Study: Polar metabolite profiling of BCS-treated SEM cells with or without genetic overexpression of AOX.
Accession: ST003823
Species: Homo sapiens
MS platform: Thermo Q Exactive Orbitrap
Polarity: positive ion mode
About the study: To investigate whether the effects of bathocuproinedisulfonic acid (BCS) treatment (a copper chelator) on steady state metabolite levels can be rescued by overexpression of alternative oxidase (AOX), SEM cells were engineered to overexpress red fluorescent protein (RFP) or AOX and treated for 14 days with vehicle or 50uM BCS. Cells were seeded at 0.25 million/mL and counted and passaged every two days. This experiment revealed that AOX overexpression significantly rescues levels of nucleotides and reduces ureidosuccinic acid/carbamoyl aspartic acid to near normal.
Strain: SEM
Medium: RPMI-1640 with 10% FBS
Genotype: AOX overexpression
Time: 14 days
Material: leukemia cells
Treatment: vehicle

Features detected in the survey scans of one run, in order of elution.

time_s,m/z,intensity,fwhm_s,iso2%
1122,372.827,1.5e5,16,-
1122,388.802,1.4e5,27,-
1122,268.863,9.0e4,12,-
1124,436.723,1.0e5,20,-
1124,476.742,6.3e4,17,-
1124,698.630,5.0e4,9,-
1124,452.697,4.1e4,12,-
1125,576.696,4.7e4,16,-
1133,146.165,4.1e5,278,-
1141,228.195,1.6e5,116,-
1144,250.891,2.9e5,23,-
1144,290.883,2.1e5,22,-
1144,462.818,3.9e4,19,-
1144,478.792,3.9e4,14,-
1146,356.854,9.1e4,23,-
1146,396.845,5.7e4,23,-
1147,142.122,4.3e4,104,-
1149,312.899,5.9e4,44,-
1149,202.917,4.0e4,31,-
1152,390.875,5.2e4,61,-
1155,399.248,1.1e5,112,-
1155,295.210,5.1e4,97,-
1157,168.946,1.6e5,42,-
1157,125.107,6.9e4,107,-
1157,140.971,6.7e4,59,-
1157,218.948,6.6e4,58,-
1157,250.987,5.2e4,109,-
1158,234.917,2.6e5,39,-
1158,274.910,1.7e5,23,-
1158,340.880,7.0e4,19,-
1158,380.872,4.7e4,19,-
1158,180.964,4.4e4,31,-
1163,536.164,6.4e4,107,-
1164,138.055,4.2e4,103,-
1166,151.096,2.4e5,119,-
1166,172.133,1.1e5,119,-
1166,107.070,5.9e4,110,-
1168,185.117,4.6e4,98,-
1169,100.075,5.8e4,101,-
1169,73.065,5.4e4,107,-
1169,235.169,4.6e4,98,-
1171,123.040,1.9e5,83,-
1171,120.023,5.9e4,56,-
1171,194.084,4.3e4,80,-
1172,184.180,1.6e5,123,-
1172,244.190,9.4e4,113,-
1172,309.226,8.9e4,104,-
1175,296.924,1.4e5,52,-
1175,226.180,1.3e5,113,-
1175,219.982,4.2e4,55,-
1177,164.067,1.4e5,81,-
1177,241.154,5.0e4,100,-
1179,186.944,8.2e4,55,-
1179,139.018,7.2e4,80,-
1179,202.921,5.9e4,50,-
1179,226.936,5.0e4,53,-
1182,141.091,6.8e4,109,-
1185,154.044,1.0e5,104,-
1186,123.055,7.2e4,113,-
1186,130.050,6.2e4,101,-
1188,143.039,2.2e5,72,-
1188,213.098,1.0e5,100,-
1188,139.050,4.0e4,100,-
1189,239.138,2.0e5,100,-
1189,234.133,1.6e5,112,-
1189,161.050,1.3e5,75,-
1189,104.070,9.7e4,107,-
1189,182.165,8.0e4,117,-
1189,155.106,8.0e4,106,-
1189,168.123,7.9e4,110,-
1189,214.090,6.2e4,103,-
1189,393.288,6.0e4,107,-
1189,362.896,5.1e4,56,-
1189,378.871,5.0e4,59,-
1189,115.075,3.9e4,100,-
1191,88.075,4.7e5,110,-
1191,116.070,4.0e4,98,-
1193,197.016,1.1e5,61,-
1193,119.039,7.6e4,72,-
1193,273.959,6.7e4,42,-
1193,211.096,5.5e4,101,-
1193,180.044,4.4e4,74,-
1193,315.969,4.0e4,42,-
1194,297.959,8.0e4,50,-
1194,169.085,5.2e4,101,-
1194,174.000,4.5e4,41,-
1194,436.339,3.9e4,80,-
1196,351.935,9.8e4,41,-
1196,188.175,6.9e4,27,-
1196,274.993,6.6e4,41,-
1196,375.935,5.4e4,41,-
1197,198.000,1.0e5,53,-
1197,233.967,7.1e4,42,-
1197,221.016,4.9e4,53,-
1197,438.838,4.8e4,55,-
1197,155.990,4.4e4,61,-
1199,374.901,1.6e5,50,-
1199,97.991,6.6e4,77,-
1199,141.051,4.2e4,72,-
1686,1000.781,5.5e4,5,-
1687,1001.785,3.9e4,7,-
